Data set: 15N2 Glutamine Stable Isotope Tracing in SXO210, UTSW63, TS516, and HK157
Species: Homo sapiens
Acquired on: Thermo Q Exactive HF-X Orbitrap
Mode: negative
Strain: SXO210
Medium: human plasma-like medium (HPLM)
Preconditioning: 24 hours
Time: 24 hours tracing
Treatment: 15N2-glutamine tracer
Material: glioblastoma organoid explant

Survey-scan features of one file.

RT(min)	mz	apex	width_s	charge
3.66	122.967	8.5e4	18	-
3.66	164.984	8.2e4	13	-
3.66	186.113	7.6e4	27	-
3.66	422.186	7.4e4	12	-
3.66	243.003	7.1e4	9	-
3.66	130.992	5.9e4	16	-
3.68	524.299	3.5e5	7	1
3.68	836.545	3.1e5	21	-
3.68	123.056	2.3e5	26	-
3.68	522.283	1.3e5	8	-
3.68	256.155	1.3e5	16	-
3.68	293.066	9.0e4	8	-
3.68	215.148	8.8e4	5	-
3.68	74.962	8.6e4	12	-
3.68	343.995	7.8e4	16	-
3.68	151.040	7.6e4	14	-
3.70	194.906	2.0e5	18	-
3.70	161.082	1.2e5	13	-
3.70	126.936	9.7e4	6	-
3.70	489.140	7.7e4	7	-
3.70	160.869	7.2e4	8	-
3.72	360.239	2.6e5	8	-
3.72	343.212	2.5e5	17	-
3.72	437.267	1.4e5	10	-
3.72	119.947	8.4e4	21	-
3.72	119.976	8.2e4	9	-
3.72	148.906	7.9e4	13	-
3.72	128.933	6.8e4	6	-
3.72	445.244	5.8e4	8	-
3.74	167.836	1.6e5	16	-
3.74	169.833	1.6e5	10	-
3.74	330.919	8.2e4	51	-
3.74	171.832	7.2e4	9	-
3.74	172.098	6.7e4	14	-
3.75	159.066	3.9e5	14	-
3.75	97.066	2.8e5	12	-
3.75	146.908	2.0e5	15	-
3.75	122.072	1.9e5	12	-
3.75	94.925	8.6e4	12	-
3.75	134.894	7.9e4	15	-
3.75	224.028	5.1e4	54	-
3.75	116.080	4.4e4	19	-
3.75	266.010	4.2e4	50	-
3.77	224.165	2.6e5	17	-
3.77	165.016	6.4e4	15	-
3.77	119.059	4.8e4	24	-
3.77	255.308	4.2e4	51	-
3.77	153.981	4.0e4	6	-
3.79	261.134	5.5e5	12	1
3.79	277.083	1.5e5	12	-
3.79	185.154	9.3e4	86	-
3.79	162.077	6.9e4	16	-
3.79	467.220	5.2e4	16	-
3.79	71.014	5.0e4	7	-
3.79	384.971	4.8e4	31	-
3.79	124.004	4.7e4	8	-
3.79	339.166	4.7e4	9	-
3.79	224.129	4.0e4	10	-
3.79	136.040	3.8e4	14	-
3.81	165.024	4.7e4	7	-
3.83	118.051	9.4e4	15	-
3.83	72.009	6.3e4	10	-
3.83	141.092	4.8e4	62	-
3.83	84.009	4.7e4	84	-
3.83	250.145	4.1e4	62	-
3.83	180.989	4.0e4	108	-
3.85	130.931	1.3e5	63	-
3.85	329.197	5.6e4	16	-
3.85	121.054	4.1e4	120	-
3.87	145.087	4.2e4	23	-
3.89	516.208	5.3e4	12	-
3.89	244.985	5.0e4	64	-
3.91	337.133	1.5e5	13	-
3.91	164.986	5.4e4	27	-
3.93	257.600	6.1e4	13	-
3.93	359.171	5.8e4	21	-
3.95	257.925	7.3e4	75	-
3.97	156.912	5.4e4	22	-
3.97	301.931	4.7e4	42	-
3.99	192.066	2.2e5	12	-
4.01	159.102	1.6e5	19	-
4.01	200.129	8.5e4	15	-
4.01	129.030	4.5e4	29	-
4.01	174.955	4.1e4	8	-
4.03	106.041	3.4e5	6	-
4.03	83.025	2.8e5	5	-
4.03	101.080	6.0e4	33	-
4.05	139.003	4.1e4	48	-
4.07	158.082	7.2e4	35	-
4.08	124.003	6.1e4	14	-
4.08	295.140	4.7e4	13	-
4.10	101.062	1.4e5	7	-
4.10	196.042	7.2e4	12	-
4.10	202.907	4.3e4	37	-
4.10	167.037	4.0e4	44	-
4.12	431.228	2.1e5	22	1
4.12	101.042	5.3e4	27	-
4.12	169.017	4.6e4	12	-
4.14	314.887	4.0e4	41	-
4.16	302.928	7.0e4	54	-
4.16	105.019	4.7e4	9	-
4.16	111.937	4.5e4	22	-
4.16	133.051	4.3e4	15	-
4.16	248.973	3.8e4	56	-
4.18	171.832	4.5e4	22	-
4.20	124.004	6.9e4	13	-
4.22	190.054	8.6e4	11	-
4.22	225.244	7.9e4	15	-
4.24	86.025	1.3e5	155	-
4.26	83.025	2.3e5	7	-
4.26	336.869	3.8e4	43	-
4.28	106.041	1.7e5	8	-
4.30	196.065	1.5e5	12	-
4.30	176.038	9.1e4	14	-
4.30	292.891	6.0e4	22	-
4.30	82.030	5.7e4	58	-
4.30	271.191	3.9e4	20	-
4.32	132.929	6.4e4	54	-
4.32	311.067	5.8e4	11	-
4.32	396.026	4.7e4	62	-
4.34	276.931	8.5e4	95	-
4.34	178.051	8.3e4	12	-
4.34	147.029	5.7e4	16	-
4.34	105.019	5.7e4	8	-
4.34	124.007	3.8e4	12	-
4.36	211.097	1.7e5	12	-
4.36	185.112	7.7e4	51	-
4.36	392.997	3.8e4	44	-
4.38	124.004	5.8e4	9	-
4.38	167.108	3.9e4	17	-
4.40	146.046	9.6e4	15	-
4.40	73.031	5.3e4	6	-
4.40	239.092	5.3e4	17	-
4.40	165.023	4.3e4	10	-
4.40	174.955	4.3e4	33	-
4.40	416.022	4.0e4	77	-
4.42	179.071	4.6e4	23	-
4.43	147.066	7.7e4	20	-
4.43	441.224	7.0e4	87	-
4.45	629.354	4.1e4	16	-
4.45	87.020	4.0e4	47	-
4.47	106.041	3.4e5	5	-
4.47	247.118	1.6e5	10	-
4.49	315.181	1.6e5	14	1
4.49	126.019	1.2e5	104	-
4.49	151.007	7.7e4	9	-
4.49	119.037	5.0e4	14	-
4.49	166.094	4.0e4	115	-
4.51	155.004	1.4e5	40	-
4.51	79.957	9.4e4	50	-
4.51	266.089	5.3e4	14	-
4.51	174.829	4.4e4	6	-
4.51	130.059	3.9e4	14	-
4.53	326.110	1.7e5	13	-
4.53	74.033	4.2e4	26	-
4.55	232.924	1.9e5	5	-
4.55	302.066	5.8e4	12	-
4.57	417.213	1.4e5	13	1
4.57	202.051	4.4e4	51	-
4.57	200.174	4.2e4	30	-
4.59	458.203	1.8e5	13	1
4.59	309.101	6.8e4	10	-
4.59	184.109	4.0e4	44	-
4.61	228.598	7.1e4	10	-
4.61	221.067	3.9e4	12	-
4.61	165.023	3.8e4	10	-
4.61	360.990	3.8e4	64	-
4.63	314.161	1.5e5	14	1
4.63	240.871	3.8e4	21	-
4.65	101.080	6.6e4	130	-
4.65	251.114	4.3e4	10	-
4.65	213.077	3.9e4	8	-
4.65	336.869	3.8e4	12	-
4.67	196.065	1.4e5	21	-
4.67	280.903	4.7e4	70	-
4.67	367.003	4.1e4	9	-
4.69	148.061	1.8e5	20	-
4.69	94.964	9.6e4	28	-
4.71	186.113	7.1e5	10	1
4.74	145.050	1.6e5	16	-
4.74	467.220	1.4e5	27	1
4.76	101.080	5.3e4	17	-
4.76	145.014	4.3e4	9	-
4.76	284.096	4.1e4	13	-
4.76	78.967	3.9e4	27	-
4.78	137.035	5.9e5	10	1
4.78	82.954	3.7e5	13	-
4.78	106.041	2.6e5	6	-
4.78	132.057	5.0e4	34	-
4.78	174.828	5.0e4	20	-
4.78	91.040	4.4e4	6	-
4.80	151.061	2.3e5	10	-
4.80	84.951	1.1e5	14	-
4.80	156.912	4.8e4	33	-
4.82	225.245	8.3e4	36	-
4.82	93.046	8.0e4	12	-
4.82	260.880	5.6e4	86	-
4.82	257.176	5.1e4	15	-
4.84	145.087	6.9e4	14	-
4.86	205.160	3.8e4	84	-
4.88	110.976	4.1e5	13	-
4.90	208.934	5.6e4	43	-
4.92	601.323	3.3e5	12	1
4.92	300.158	1.4e5	12	2
4.92	140.035	6.9e4	29	-
4.92	526.165	6.3e4	7	-
4.92	164.035	4.9e4	41	-
4.92	127.003	4.5e4	12	-
4.92	836.453	4.0e4	7	-
4.94	111.020	4.1e5	13	-
4.94	244.059	3.0e5	9	1
4.94	110.025	1.8e5	17	-
4.94	309.101	6.9e4	7	-
4.94	112.017	4.4e4	9	-
4.96	279.039	3.7e5	12	-
4.96	135.031	2.6e5	7	-
4.96	303.083	1.4e5	10	-
4.96	281.036	1.1e5	10	-
4.96	403.197	1.0e5	9	-
4.96	325.065	9.1e4	10	-
4.96	306.058	7.2e4	12	-
4.96	280.036	6.2e4	12	-
4.96	301.165	5.9e4	13	-
4.96	144.066	5.0e4	30	-
4.98	465.286	3.8e4	20	-
4.98	200.056	3.8e4	14	-
5.00	124.004	6.3e4	38	-
5.00	152.035	6.2e4	9	-
5.00	141.092	3.8e4	40	-
5.02	174.955	4.9e4	45	-
5.02	107.025	4.1e4	10	-
5.02	154.966	4.0e4	106	-
5.04	196.065	1.6e5	7	-
5.04	165.058	1.2e5	15	-
5.04	94.998	7.7e4	52	-
5.04	115.015	6.0e4	13	-
5.04	240.871	4.4e4	20	-
5.04	90.971	4.3e4	10	-
5.04	293.150	3.9e4	12	-
5.06	91.030	7.1e4	28	-
5.06	212.979	4.9e4	30	-
5.06	108.045	4.1e4	13	-
5.07	587.307	1.5e5	12	1
5.07	239.016	1.0e5	10	-
5.07	171.008	8.8e4	9	-
5.07	225.244	8.5e4	10	-
5.07	309.025	7.5e4	7	-
5.07	233.008	5.3e4	9	-
5.07	163.051	3.9e4	10	-
5.09	157.013	4.9e5	9	1
5.09	293.052	3.8e5	7	-
5.09	217.034	2.2e5	10	-
5.09	172.987	1.7e5	9	-
5.09	136.028	1.6e5	9	-
5.09	200.002	1.2e5	10	-
5.09	254.990	7.9e4	9	-
5.09	179.014	5.7e4	40	-
5.09	90.010	5.3e4	40	-
5.09	321.019	5.0e4	10	-
5.09	124.051	4.3e4	15	-
5.09	325.166	4.0e4	67	-
5.09	233.103	3.9e4	5	-
5.11	92.025	2.6e5	10	-
5.11	220.009	1.3e5	10	-
5.11	299.037	7.0e4	8	-
5.11	346.119	5.8e4	10	-
5.11	294.982	5.5e4	10	-
5.11	336.993	5.1e4	10	-
5.11	134.023	5.0e4	7	-
5.11	219.013	3.9e4	8	-
5.11	234.987	3.8e4	5	-
5.13	83.025	3.7e5	12	-
5.13	192.990	1.5e5	10	-
5.13	155.004	1.3e5	29	-
5.13	135.003	1.1e5	6	-
5.13	140.986	6.3e4	10	-
5.13	279.009	6.0e4	8	-
5.13	97.041	5.7e4	77	-
5.13	113.036	4.8e4	94	-
5.13	315.011	4.6e4	9	-
5.13	134.036	4.3e4	30	-
5.13	384.972	3.8e4	23	-
5.15	109.041	1.8e5	28	-
5.15	87.046	7.1e4	8	-
5.15	164.980	7.0e4	56	-
5.15	191.082	6.9e4	8	-
5.15	118.041	5.2e4	42	-
5.15	207.087	5.2e4	7	-
5.15	165.015	4.8e4	58	-
5.15	140.072	3.9e4	55	-
5.17	146.025	2.3e5	201	-
5.17	196.065	1.6e5	5	-
5.17	103.040	1.4e5	13	-
5.19	124.004	6.9e4	15	-
5.19	227.092	5.3e4	23	-
5.19	183.974	3.9e4	30	-
5.21	119.036	2.0e5	6	-
5.21	156.030	4.0e4	105	-
5.21	125.035	3.9e4	26	-
5.23	400.197	1.4e5	10	1
5.23	280.957	5.7e4	42	-
5.23	80.965	4.5e4	10	-
5.23	356.898	4.4e4	98	-
5.25	248.057	1.4e5	80	-
5.25	362.906	4.4e4	36	-
5.27	106.041	4.8e5	5	-
5.27	137.996	1.2e5	105	-
5.27	179.035	1.1e5	16	-
5.27	99.020	9.2e4	114	-
5.27	243.160	9.1e4	14	-
5.27	79.957	7.8e4	10	-
5.29	248.973	3.8e4	23	-
5.31	180.952	8.6e4	99	-
5.31	340.924	8.5e4	76	-
5.31	311.975	4.6e4	119	-
5.33	72.009	7.2e4	59	-
5.35	174.827	7.7e4	44	-
5.37	573.292	7.6e4	9	-
5.37	114.980	7.2e4	82	-
5.37	389.182	4.9e4	15	-
5.38	155.004	1.2e5	19	-
5.38	124.004	6.8e4	15	-
5.38	172.098	5.6e4	17	-
5.38	264.031	4.9e4	35	-
5.40	76.970	4.5e5	17	-
5.40	232.924	1.6e5	5	-
5.40	198.962	4.5e4	40	-
5.42	139.999	3.9e4	22	-
5.44	286.954	5.9e4	60	-
5.44	224.013	3.9e4	40	-
5.46	292.891	4.3e4	16	-
5.46	300.883	4.1e4	30	-
5.48	170.833	5.9e5	46	-
5.50	83.025	3.0e5	20	-
5.50	121.032	2.9e5	7	-
5.50	172.830	2.8e5	43	1
5.50	232.979	9.4e4	36	-
5.50	79.957	7.0e4	26	-
5.50	164.981	4.7e4	19	-
5.50	225.243	4.3e4	21	-
5.50	155.037	4.0e4	87	-
5.52	270.942	7.7e4	20	-
5.52	124.051	4.3e4	24	-
5.54	151.040	3.8e4	17	-
5.56	286.916	1.5e5	59	-
5.56	140.986	9.3e4	16	-
5.56	178.934	4.7e4	30	-
5.58	95.980	1.4e5	21	-
5.58	187.061	6.6e4	15	-
5.58	369.995	4.3e4	34	-
5.58	147.045	4.1e4	12	-
5.58	378.880	4.0e4	71	-
5.60	204.970	1.8e5	87	-
5.60	246.075	1.0e5	12	-
5.62	168.836	3.6e5	45	-
5.62	178.051	1.5e5	10	-
5.62	172.832	9.3e4	48	-
5.62	299.935	4.6e4	10	-
5.62	222.030	4.2e4	7	-
5.62	107.036	4.0e4	17	-
5.64	158.970	1.2e5	100	-
5.64	112.004	6.6e4	122	-
5.64	238.911	4.8e4	76	-
5.66	119.032	1.1e5	23	-
5.66	342.883	6.2e4	21	-
5.66	326.909	5.7e4	34	-
5.68	131.071	7.3e4	22	-
5.68	256.155	6.2e4	12	-
5.68	119.031	4.7e4	8	-
5.70	106.041	4.3e5	24	-
5.70	225.245	9.1e4	49	-
5.70	165.041	8.2e4	16	-
5.70	119.032	6.1e4	59	-
5.70	162.020	4.3e4	65	-
5.70	157.062	4.3e4	39	-
5.70	92.025	3.9e4	27	-
5.71	176.826	4.5e4	22	-
5.73	135.031	1.2e5	6	-
5.73	176.093	1.0e5	9	-
5.73	124.004	7.5e4	17	-
5.73	176.056	4.2e4	9	-
5.75	165.059	6.0e4	17	-
5.75	262.129	5.5e4	10	-
5.77	289.055	1.5e5	10	-
5.77	365.050	1.0e5	10	-
5.77	212.090	8.8e4	12	-
5.77	196.983	8.2e4	50	-
5.77	387.032	7.0e4	12	-
5.77	454.111	6.3e4	12	-
5.77	371.058	6.3e4	12	-
5.77	431.079	6.1e4	10	-
5.77	202.108	4.6e4	7	-
5.79	349.076	2.7e5	12	1
5.79	268.071	8.6e4	8	-
5.79	157.013	7.4e4	7	-
5.79	126.905	6.5e4	16	-
5.79	325.032	6.1e4	8	-
5.79	219.087	5.8e4	8	-
5.81	135.031	1.6e5	6	-
5.81	305.029	4.9e4	8	-
